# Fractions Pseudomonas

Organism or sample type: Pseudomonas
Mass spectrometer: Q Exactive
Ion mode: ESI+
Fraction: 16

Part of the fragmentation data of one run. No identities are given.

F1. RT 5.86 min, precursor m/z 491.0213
{"ions": [[140.9606, 38], [157.9781, 38], [209.8330, 31], [311.9626, 41], [347.9239, 32], [358.9129, 39], [412.9898, 197], [431.0000, 1000], [440.9798, 37], [458.9965, 406], [461.0081, 233], [477.0050, 37], [491.0212, 269]]}

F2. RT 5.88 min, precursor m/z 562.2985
{"ions": [[160.0092, 19], [178.0315, 126], [367.2283, 34], [383.2576, 1000], [409.2741, 234], [443.2596, 31], [562.2968, 627]]}

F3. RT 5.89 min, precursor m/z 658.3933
{"ions": [[91.9094, 23], [111.0804, 29], [137.0046, 40], [178.0318, 111], [190.0319, 146], [422.2137, 130], [424.1915, 101], [439.3567, 897], [448.1945, 33], [518.2684, 42], [616.3817, 644], [658.3916, 1000]]}

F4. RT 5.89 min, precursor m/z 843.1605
{"ions": [[152.1904, 40], [163.1793, 45], [169.8507, 54], [178.0323, 661], [190.0318, 202], [192.0477, 69], [206.0274, 109], [208.0427, 75], [220.0431, 94], [222.0581, 835], [250.0358, 74], [278.0298, 438], [297.0331, 48], [310.0556, 218], [358.3475, 52], [397.0664, 229], [429.0938, 1000], [437.3751, 53]]}

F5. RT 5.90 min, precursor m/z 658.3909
{"ions": [[178.0322, 73], [190.0327, 65], [220.0420, 53], [263.2279, 46], [422.2167, 74], [439.3571, 830], [518.2657, 52], [616.3798, 699], [658.3914, 1000]]}

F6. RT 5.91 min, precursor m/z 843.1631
{"ions": [[120.0444, 47], [178.0319, 554], [190.0321, 153], [192.0472, 70], [204.0479, 55], [208.0424, 115], [216.0479, 47], [220.0423, 122], [222.0038, 39], [222.0583, 535], [234.0036, 38], [250.0358, 96], [260.0197, 99], [278.0296, 523], [310.0555, 258], [379.0570, 43], [397.0668, 243], [429.0933, 1000]]}

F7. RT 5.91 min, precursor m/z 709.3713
{"ions": [[120.0439, 12], [137.0054, 32], [189.0908, 12], [190.0320, 132], [201.0901, 80], [267.9368, 11], [272.1772, 123], [288.1955, 37], [390.2076, 16], [424.1935, 1000]]}

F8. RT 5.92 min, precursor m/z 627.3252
{"ions": [[120.0443, 34], [123.0436, 18], [137.0053, 47], [143.0854, 17], [161.0960, 56], [188.0831, 13], [190.0318, 215], [201.0904, 89], [272.1764, 113], [288.1957, 48], [305.1572, 38], [390.2058, 39], [424.1935, 1000], [609.2994, 18]]}

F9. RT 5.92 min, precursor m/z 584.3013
{"ions": [[115.1439, 27], [197.9322, 24], [201.8867, 24], [305.1974, 37], [307.1378, 38], [321.9600, 33], [374.1772, 217], [430.2047, 116], [470.1614, 155], [584.3029, 1000]]}

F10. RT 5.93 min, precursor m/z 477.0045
{"ions": [[107.9607, 47], [109.1264, 48], [137.0606, 58], [141.9799, 52], [180.0744, 58], [227.9655, 54], [324.6958, 70], [412.9873, 222], [431.0002, 1000], [443.9703, 65], [458.9955, 803], [477.0054, 457]]}

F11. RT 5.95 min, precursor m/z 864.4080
{"ions": [[120.0446, 30], [137.0056, 42], [190.0319, 186], [201.0907, 83], [272.1766, 115], [288.1955, 43], [305.1552, 42], [390.2077, 31], [424.1935, 1000]]}

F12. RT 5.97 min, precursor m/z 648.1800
{"ions": [[97.0286, 12], [167.1065, 25], [378.0452, 36], [391.0529, 13], [412.0067, 217], [424.0076, 21], [425.0136, 19], [430.0769, 29], [438.0223, 78], [451.0313, 14], [458.1091, 10], [494.0806, 71], [534.0471, 11], [542.1288, 47], [594.1969, 57], [612.2082, 148], [630.1727, 25], [648.1840, 1000]]}

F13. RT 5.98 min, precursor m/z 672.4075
{"ions": [[178.0328, 78], [190.0319, 47], [424.1934, 55], [436.2352, 66], [453.3729, 593], [501.3692, 51], [630.3969, 555], [672.4069, 1000]]}

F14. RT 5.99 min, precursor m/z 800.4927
{"ions": [[79.9221, 18], [126.9422, 17], [129.0697, 42], [197.0623, 27], [278.2111, 1000], [305.1555, 132], [482.2472, 30], [523.2885, 256]]}

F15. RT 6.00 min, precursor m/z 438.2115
{"ions": [[85.1152, 22], [120.0442, 62], [137.0056, 46], [178.0326, 35], [190.0320, 553], [215.1066, 100], [286.1920, 123], [292.2234, 28], [302.2095, 32], [319.1720, 47], [420.1623, 31], [438.2096, 1000]]}

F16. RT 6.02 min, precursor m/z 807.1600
{"ions": [[77.0110, 11], [444.0033, 37], [445.0107, 46], [446.9984, 16], [479.9775, 119], [563.0391, 132], [564.0460, 59], [565.0529, 102], [594.1589, 38], [599.0156, 1000], [600.0238, 281], [807.1655, 69]]}

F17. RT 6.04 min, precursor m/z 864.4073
{"ions": [[120.0441, 29], [137.0055, 39], [190.0318, 170], [201.0908, 72], [272.1762, 113], [288.1949, 33], [305.1573, 45], [390.2044, 11], [424.1935, 1000]]}

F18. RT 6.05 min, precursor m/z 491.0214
{"ions": [[248.8033, 25], [285.9649, 41], [311.9610, 48], [357.1652, 27], [389.0063, 29], [412.9894, 140], [430.9996, 1000], [458.9932, 364], [461.0130, 245], [491.0205, 422]]}

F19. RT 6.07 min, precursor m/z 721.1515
{"ions": [[143.0854, 187], [145.1012, 18], [209.1327, 44], [227.1426, 42], [245.1534, 44], [285.9633, 40], [389.0083, 45], [412.9880, 89], [428.9841, 20], [429.9993, 16], [430.9995, 344], [440.9848, 99], [458.0017, 16], [458.9939, 958], [461.0067, 68], [476.0110, 16], [477.0051, 1000], [703.1424, 54]]}

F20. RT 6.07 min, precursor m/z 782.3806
{"ions": [[100.0214, 21], [263.0421, 33], [280.0034, 24], [289.0576, 63], [303.0360, 66], [305.0393, 27], [316.0447, 25], [321.0267, 129], [323.0453, 23], [331.0149, 23], [349.0250, 656], [367.0356, 1000], [665.3544, 28], [677.3817, 18], [678.3873, 24], [681.3328, 27], [736.3754, 24], [782.3800, 409]]}

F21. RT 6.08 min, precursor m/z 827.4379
{"ions": [[94.0649, 15], [263.0423, 36], [279.0364, 17], [280.0031, 16], [289.0569, 53], [303.0363, 59], [305.0377, 27], [316.0449, 22], [321.0265, 106], [323.0454, 27], [349.0251, 666], [367.0357, 1000], [665.3548, 25], [677.3791, 19], [678.3864, 21], [681.3230, 16], [736.3748, 19], [782.3804, 500]]}

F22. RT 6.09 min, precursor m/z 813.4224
{"ions": [[100.0211, 11], [263.0424, 15], [279.0353, 12], [280.0005, 11], [289.0590, 64], [303.0164, 33], [303.0415, 28], [305.0359, 13], [316.0450, 13], [321.0268, 103], [349.0251, 590], [367.0356, 1000], [390.0484, 10], [434.3619, 11], [677.3722, 12], [678.3827, 35], [681.3295, 10], [782.3800, 507]]}

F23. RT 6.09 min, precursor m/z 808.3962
{"ions": [[131.9198, 16], [151.9592, 13], [251.8284, 15], [263.0422, 21], [289.0579, 31], [303.0391, 29], [305.0370, 16], [321.0317, 74], [323.0460, 16], [349.0252, 578], [367.0355, 1000], [375.2585, 15], [691.3798, 20], [704.7477, 18], [707.3606, 19], [795.3636, 16], [808.3954, 294]]}

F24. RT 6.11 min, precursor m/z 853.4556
{"ions": [[100.0218, 52], [289.0497, 36], [321.0305, 64], [342.1851, 35], [349.0248, 667], [356.2567, 39], [367.0350, 1000], [808.3936, 521]]}

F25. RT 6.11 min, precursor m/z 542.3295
{"ions": [[133.9304, 19], [209.0868, 20], [210.0957, 23], [222.0947, 133], [292.1723, 26], [293.1793, 31], [294.1880, 117], [303.1279, 95], [388.2314, 19], [486.3391, 143], [514.3332, 351], [542.3289, 1000]]}

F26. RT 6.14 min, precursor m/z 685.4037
{"ions": [[137.0054, 43], [165.0595, 10], [178.1222, 16], [190.0320, 168], [201.0901, 55], [262.2152, 127], [271.1679, 17], [272.1760, 127], [288.1979, 14], [424.1935, 1000], [444.7027, 14], [552.4745, 13], [577.3126, 15], [589.9975, 14], [678.6885, 13], [685.4047, 141]]}

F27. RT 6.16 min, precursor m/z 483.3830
{"ions": [[82.9804, 8], [105.0331, 10], [161.0045, 8], [226.2706, 8], [313.1795, 16], [339.2319, 35], [341.2094, 90], [346.3353, 9], [367.2624, 46], [383.2573, 228], [385.2728, 145], [411.2917, 14], [413.3100, 11], [441.7726, 10], [481.3709, 13], [483.3828, 1000]]}

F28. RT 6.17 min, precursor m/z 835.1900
{"ions": [[87.9271, 26], [167.8911, 27], [286.1489, 26], [479.9786, 137], [563.0378, 107], [565.0556, 44], [599.0156, 1000], [600.0229, 263], [788.6965, 31]]}

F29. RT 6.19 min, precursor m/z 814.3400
{"ions": [[131.1576, 29], [271.8289, 27], [275.1148, 26], [312.1619, 43], [329.0704, 30], [412.9882, 167], [430.9991, 760], [440.9858, 42], [458.9325, 33], [458.9939, 1000], [477.0045, 969], [685.6149, 55]]}

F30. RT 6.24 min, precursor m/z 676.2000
{"ions": [[193.9004, 36], [199.9141, 31], [253.8524, 36], [412.0067, 174], [414.0054, 38], [447.4494, 41], [450.0678, 40], [640.2318, 133], [658.1991, 43], [676.2060, 1000]]}

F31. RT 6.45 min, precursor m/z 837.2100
{"ions": [[190.0320, 68], [412.0066, 89], [424.0078, 472], [425.0138, 76], [438.0223, 653], [439.0309, 530], [538.0968, 86], [553.1213, 205], [554.1295, 343], [589.0979, 205], [594.1651, 68], [601.0302, 456], [602.1118, 60], [623.1982, 163], [624.2094, 907], [659.1762, 1000], [660.1818, 328], [837.2130, 81]]}

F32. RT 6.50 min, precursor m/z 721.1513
{"ions": [[81.8681, 25], [143.0851, 196], [166.9843, 22], [227.1431, 40], [285.9638, 27], [318.3079, 25], [389.0059, 33], [412.9894, 23], [430.9993, 470], [440.9853, 82], [458.9945, 1000], [461.0067, 81], [477.0050, 815]]}

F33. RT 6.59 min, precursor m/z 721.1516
{"ions": [[106.9954, 28], [135.8401, 26], [143.0856, 154], [146.9377, 29], [147.0296, 32], [174.8187, 29], [209.1318, 40], [222.0811, 28], [227.1435, 47], [245.1552, 33], [281.7960, 31], [412.9911, 135], [430.9994, 516], [440.9803, 89], [443.9692, 42], [458.9944, 1000], [461.0077, 52], [477.0048, 938]]}

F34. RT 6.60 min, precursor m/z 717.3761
{"ions": [[190.0322, 151], [201.0912, 72], [272.1767, 77], [288.1951, 27], [294.1880, 716], [294.2209, 28], [390.2064, 19], [424.1938, 1000], [683.8561, 17]]}

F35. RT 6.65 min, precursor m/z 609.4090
{"ions": [[120.0444, 60], [137.0056, 69], [190.0319, 223], [201.0909, 88], [202.7953, 10], [230.0637, 11], [230.1853, 10], [272.1757, 149], [288.1973, 43], [305.1572, 45], [390.2074, 52], [424.1937, 1000]]}

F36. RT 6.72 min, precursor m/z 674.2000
{"ions": [[82.0486, 14], [105.9502, 14], [179.9414, 14], [191.0141, 13], [205.1217, 36], [268.0519, 15], [390.0442, 25], [412.0074, 133], [415.7563, 17], [425.0187, 18], [426.0215, 20], [464.0394, 23], [480.9789, 16], [520.0975, 22], [620.2075, 19], [638.2246, 316], [656.1948, 19], [674.2004, 1000]]}

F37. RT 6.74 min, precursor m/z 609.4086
{"ions": [[120.0443, 44], [137.0056, 45], [190.0318, 227], [201.0907, 82], [272.1768, 125], [288.1959, 50], [305.1573, 31], [390.2056, 39], [424.1937, 1000]]}

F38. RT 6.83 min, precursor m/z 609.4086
{"ions": [[120.0441, 35], [137.0056, 45], [190.0319, 168], [201.0906, 78], [271.1694, 10], [272.1765, 109], [288.1943, 48], [305.1563, 45], [390.2058, 19], [424.1935, 1000]]}

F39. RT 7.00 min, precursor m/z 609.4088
{"ions": [[120.0444, 36], [137.0053, 35], [189.0906, 13], [190.0320, 175], [201.0909, 66], [271.1683, 25], [272.1766, 109], [288.1945, 43], [305.1570, 40], [390.2066, 29], [424.1937, 1000]]}

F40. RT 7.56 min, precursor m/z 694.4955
{"ions": [[96.9553, 14], [104.8694, 12], [110.0854, 14], [149.8423, 14], [327.0751, 135], [329.2349, 15], [368.9479, 15], [383.1402, 309], [439.2035, 594], [495.2649, 1000], [531.6478, 21], [551.3270, 469], [578.1553, 16], [607.3906, 481], [614.6716, 17], [663.4544, 383]]}

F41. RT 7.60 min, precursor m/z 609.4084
{"ions": [[120.0444, 44], [137.0056, 41], [190.0320, 180], [201.0909, 75], [271.1685, 15], [272.1768, 108], [288.1945, 38], [305.1566, 38], [390.2062, 23], [424.1937, 1000]]}
